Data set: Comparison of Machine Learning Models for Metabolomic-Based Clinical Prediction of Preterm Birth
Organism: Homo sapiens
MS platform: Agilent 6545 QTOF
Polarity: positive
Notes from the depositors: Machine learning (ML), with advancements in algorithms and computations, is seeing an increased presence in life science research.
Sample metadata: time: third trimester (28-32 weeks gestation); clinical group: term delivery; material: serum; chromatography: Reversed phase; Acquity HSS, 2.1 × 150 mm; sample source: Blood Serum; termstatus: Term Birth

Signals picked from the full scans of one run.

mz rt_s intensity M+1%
419.276 681 5.1e2 -
650.420 682 1.4e3 66
553.383 682 8.7e2 -
647.942 682 7.8e2 -
707.489 682 8.2e2 -
693.473 684 5.1e2 -
361.177 685 1.7e3 -
649.447 685 7.5e2 -
533.848 686 1.1e3 -
530.869 687 1.1e3 -
438.287 687 8.5e2 -
503.334 687 5.2e2 -
502.336 687 9.3e2 -
605.422 687 8.9e2 38
327.228 687 1.8e3 21
474.305 687 9.6e2 -
681.381 688 5.7e2 -
313.213 688 6.6e2 -
485.323 688 5.3e2 -
718.472 688 1.1e3 38
143.959 688 1.1e3 -
745.409 688 6.8e2 -
509.308 688 6.6e2 -
435.271 689 1.5e3 -
681.416 689 5.8e2 -
321.239 689 2.0e3 16
561.397 689 1.1e3 34
853.583 689 6.5e2 52
505.349 689 5.4e2 -
753.437 691 5.9e2 -
767.453 691 1.1e3 40
517.370 691 1.1e3 -
628.908 691 8.6e2 44
625.929 691 7.4e2 72
303.230 691 6.3e2 -
325.213 691 6.0e2 -
595.381 692 1.2e3 27
473.343 692 9.4e2 -
233.190 692 6.2e2 -
628.407 692 1.2e3 32
531.369 693 7.3e2 -
533.347 693 1.9e3 -
438.287 694 9.9e2 -
429.317 695 8.4e2 -
509.358 697 5.6e2 -
511.334 697 1.9e3 20
512.503 697 1.8e3 32
603.916 697 7.9e2 -
511.836 698 1.0e3 -
606.394 698 1.4e3 61
508.856 698 1.1e3 -
425.214 699 1.6e3 -
604.417 699 5.4e2 -
311.218 702 1.2e3 -
416.273 703 6.3e2 -
493.276 703 2.7e3 24
584.882 705 9.0e2 -
679.441 705 5.5e2 -
297.240 706 2.9e3 18
341.265 706 1.0e3 -
486.843 706 6.4e2 -
489.822 706 6.2e2 -
581.903 706 7.4e2 71
199.169 706 1.5e3 -
584.381 706 1.3e3 23
481.349 707 8.5e2 -
489.321 707 1.4e3 -
111.117 707 1.1e3 -
332.279 708 6.9e2 -
465.354 710 6.9e2 -
303.231 710 6.1e2 -
781.469 710 8.6e2 44
359.150 710 5.7e2 -
657.428 710 5.5e2 -
305.245 710 5.4e2 -
496.329 711 9.1e2 54
562.368 712 9.1e2 83
100.112 714 1.0e3 -
781.469 714 1.6e3 36
559.890 714 7.5e2 -
609.396 714 1.2e3 38
507.364 715 7.9e2 -
317.178 715 6.7e2 -
531.364 715 5.8e2 -
347.195 715 1.2e3 -
487.339 715 1.0e3 27
317.205 715 6.6e2 -
323.195 715 5.2e2 -
279.231 715 1.6e3 21
709.411 715 9.6e2 39
461.322 715 5.1e2 -
466.534 717 8.8e2 -
467.307 717 7.2e2 -
512.430 718 6.3e2 -
355.281 719 1.0e3 -
635.415 719 5.7e2 58
564.606 719 8.5e2 49
421.255 719 5.9e2 -
134.118 719 1.2e3 -
311.255 720 1.5e3 19
540.355 721 5.7e2 -
751.459 721 1.3e3 39
609.395 721 5.2e2 -
509.380 721 2.8e3 33
327.228 721 6.0e2 -
347.195 721 5.2e2 -
540.534 722 2.7e3 32
415.304 722 1.8e3 24
531.365 722 1.4e3 27
511.335 722 1.2e3 -
453.259 722 7.3e2 -
619.437 722 5.3e2 -
432.331 722 2.5e3 30
527.255 722 1.9e3 24
533.380 722 1.4e3 31
487.339 722 1.2e3 25
491.369 722 9.9e2 -
397.294 722 7.5e2 -
421.110 722 6.7e2 -
257.174 722 6.3e2 -
513.353 722 6.2e2 -
226.951 722 2.3e3 -
90.976 722 1.2e3 -
463.338 722 9.9e2 -
140.068 722 9.1e2 -
485.321 722 6.4e2 -
557.379 722 5.5e2 -
515.369 722 5.4e2 -
326.162 723 7.9e2 -
535.395 723 7.2e2 -
623.375 723 5.5e2 -
537.339 723 2.2e3 28
795.485 723 1.4e3 45
507.364 723 1.1e3 27
461.322 723 8.5e2 -
575.410 723 7.6e2 37
485.111 724 1.6e3 42
475.338 724 1.0e3 33
531.376 725 1.0e3 -
507.292 725 2.7e3 31
487.357 726 9.8e2 -
530.367 726 8.5e2 -
443.333 727 7.9e2 33
103.955 729 1.7e3 -
399.307 729 5.3e2 -
124.087 730 1.1e3 -
105.953 730 8.4e2 -
121.966 730 6.4e2 -
518.342 730 5.5e2 -
329.247 732 2.4e3 22
118.122 732 3.6e3 -
123.092 732 1.5e3 -
333.276 732 1.0e3 -
314.268 734 1.6e3 20
475.338 734 7.5e2 -
509.380 734 3.2e3 27
441.200 734 2.1e3 20
140.068 734 1.0e3 -
531.363 734 1.1e3 31
513.353 734 6.6e2 -
509.185 734 6.1e2 -
226.951 735 1.4e3 -
487.338 735 1.2e3 29
515.369 735 8.8e2 -
437.286 735 6.1e2 -
507.364 735 5.2e2 -
224.164 735 5.2e2 -
477.354 735 5.1e2 -
461.323 735 1.1e3 -
90.976 735 8.2e2 -
557.379 735 7.6e2 -
485.322 735 6.2e2 -
311.150 735 1.7e3 17
354.173 735 1.4e3 -
481.349 736 7.7e2 -
489.354 736 1.7e3 -
535.396 736 1.5e3 33
379.138 736 8.1e2 -
511.336 736 5.5e2 -
353.181 737 8.0e2 -
355.175 738 5.2e2 -
520.580 739 5.5e2 -
809.501 740 2.9e3 39
525.349 740 6.7e2 49
832.576 740 5.9e2 -
343.191 740 5.2e2 -
274.273 741 7.0e2 -
451.302 741 1.4e3 21
365.160 741 5.9e2 -
305.247 742 2.8e3 20
349.210 742 1.7e3 19
535.396 742 1.7e3 -
417.198 742 7.5e2 -
539.369 742 5.8e2 -
429.153 743 9.2e2 -
99.969 744 7.8e2 -
381.203 744 9.0e2 -
536.399 744 6.0e2 -
282.278 745 1.6e3 18
116.972 745 9.9e2 -
75.945 745 5.8e2 -
145.954 745 8.6e2 -
186.981 746 1.4e3 -
98.961 746 1.2e3 -
139.987 746 7.8e2 -
143.959 746 2.8e3 -
637.304 746 8.8e2 41
140.995 746 7.7e2 -
714.388 746 7.5e2 -
654.330 747 1.1e3 43
568.565 747 7.2e2 -
691.312 747 6.2e2 -
451.302 748 2.1e3 21
951.563 748 6.3e2 53
473.284 748 5.7e2 -
559.395 748 3.5e3 31
491.369 748 1.3e3 -
581.376 748 8.4e2 -
512.339 748 5.3e2 -
226.951 749 1.9e3 -
507.364 749 1.6e3 30
303.153 749 9.9e2 -
343.221 749 9.3e2 -
529.347 749 8.6e2 -
376.317 749 5.6e2 -
513.353 749 3.3e3 25
485.321 749 2.9e3 23
90.976 749 1.7e3 -
515.369 749 1.6e3 34
533.379 749 1.2e3 26
475.338 749 1.1e3 26
281.247 749 1.1e3 -
353.265 749 9.5e2 -
541.385 749 8.8e2 -
437.193 749 7.8e2 -
633.468 749 7.7e2 -
303.229 749 7.4e2 -
707.375 749 6.3e2 47
467.308 749 6.3e2 -
449.322 749 5.9e2 -
441.296 749 5.4e2 -
577.405 749 5.1e2 -
511.336 749 2.0e3 -
140.068 749 1.6e3 -
461.323 749 1.6e3 32
579.360 749 1.2e3 32
393.198 749 1.0e3 -
539.368 749 9.0e2 29
507.303 749 8.3e2 -
266.173 749 8.0e2 -
425.136 749 7.0e2 -
530.440 749 5.5e2 -
501.352 749 5.4e2 -
325.210 750 8.6e2 -
537.350 750 6.0e2 -
263.237 750 5.7e2 -
499.336 750 5.7e2 -
561.411 750 2.9e3 27
405.154 750 1.0e3 -
517.385 750 8.9e2 -
583.393 750 7.9e2 -
563.425 750 6.3e2 37
341.159 750 6.1e2 -
553.344 751 1.3e3 30
635.484 751 1.3e3 35
158.964 751 1.3e3 -
453.346 753 5.1e2 -
477.354 754 1.6e3 25
115.964 755 6.4e2 -
116.972 757 9.8e2 -
140.995 757 8.0e2 -
91.504 757 7.8e2 -
139.987 757 6.4e2 -
99.969 757 5.8e2 -
90.507 757 1.9e3 -
184.986 758 3.6e3 -
350.212 758 7.4e2 -
143.959 758 2.0e3 -
186.981 758 1.4e3 -
145.955 758 9.2e2 -
98.961 759 1.1e3 -
366.192 761 6.9e2 -
121.966 763 5.5e2 -
487.338 763 7.9e2 -
363.182 764 2.1e3 21
460.269 765 5.2e2 -
105.953 766 5.8e2 -
491.310 766 7.1e2 -
103.955 766 1.6e3 -
558.398 766 5.6e2 -
408.307 767 8.0e2 -
469.388 773 3.1e3 29
514.445 773 2.5e3 33
521.419 774 1.2e3 35
431.383 775 1.1e3 -
584.487 776 1.1e3 -
559.129 776 6.8e2 -
250.178 777 6.6e2 -
408.307 777 3.4e3 20
605.375 777 1.4e3 31
535.333 777 9.9e2 -
559.394 777 2.1e3 34
541.385 777 1.4e3 30
543.400 777 1.0e3 -
633.469 777 7.1e2 -
535.395 777 6.7e2 -
581.376 777 6.7e2 -
90.976 778 1.9e3 -
511.336 778 1.5e3 22
537.351 778 1.2e3 33
140.068 778 1.2e3 -
266.172 778 7.9e2 -
515.369 778 3.0e3 -
489.354 778 2.7e3 30
493.325 778 1.6e3 28
586.503 778 1.1e3 38
675.378 778 8.3e2 -
579.400 778 6.8e2 56
557.378 778 5.3e2 -
613.442 779 6.0e2 -
565.381 779 5.2e2 -
226.951 779 3.4e3 -
516.373 779 7.8e2 -
107.966 779 5.8e2 -
491.309 779 5.7e2 -
469.325 779 5.6e2 -
539.367 780 1.0e3 -
517.384 781 9.6e2 -
294.938 781 5.7e2 -
515.307 781 5.5e2 -
437.192 781 7.4e2 -
397.215 781 7.5e2 -
395.219 782 1.8e3 -
406.328 783 2.0e3 -
103.955 783 9.1e2 -
184.986 783 1.2e3 -
514.445 784 1.4e3 29
143.959 784 7.8e2 -
186.981 784 5.1e2 -
146.980 784 2.0e3 -
469.388 785 7.6e2 -
407.332 785 5.4e2 -
535.334 786 1.5e3 35
639.455 786 1.1e3 34
515.368 786 9.1e2 -
457.325 786 8.0e2 -
511.336 786 6.7e2 -
617.473 786 2.6e3 31
489.353 786 2.0e3 25
90.976 786 1.7e3 -
563.366 786 5.5e2 -
541.384 787 1.0e3 38
613.441 787 7.8e2 -
579.359 787 7.6e2 34
216.923 787 7.3e2 -
559.393 787 5.2e2 -
567.399 787 5.2e2 -
557.378 787 3.3e3 26
493.325 787 1.5e3 23
631.453 787 5.5e2 -
427.151 787 5.4e2 -
615.458 787 2.4e3 35
158.964 787 1.8e3 -
523.359 787 5.1e2 -
589.442 788 2.2e3 29
463.375 788 9.3e2 -
675.378 788 6.5e2 -
561.411 788 1.1e3 36
611.424 788 8.0e2 -
637.440 788 7.3e2 -
140.068 788 1.2e3 -
463.338 788 6.8e2 -
579.401 788 6.6e2 -
558.471 788 5.4e2 -
543.400 789 8.8e2 -
545.415 789 5.7e2 -
633.468 789 7.5e2 -
495.340 790 8.3e2 -
518.388 790 5.5e2 -
382.204 790 7.6e2 -
517.385 791 1.6e3 -
539.367 791 1.1e3 -
243.941 791 6.7e2 -
339.181 791 7.9e2 -
380.208 792 2.3e3 21
460.268 795 5.2e2 -
122.096 799 5.3e2 -
105.953 803 7.9e2 -
365.135 810 8.8e2 -
118.122 832 2.9e3 -
494.565 833 5.9e2 -
284.910 834 7.7e2 -
121.966 834 6.3e2 -
522.596 836 1.3e3 -
243.884 837 9.5e2 -
639.456 845 8.0e2 40
541.383 845 7.3e2 -
542.477 845 2.6e3 30
640.550 845 1.1e3 52
382.224 845 6.7e2 -
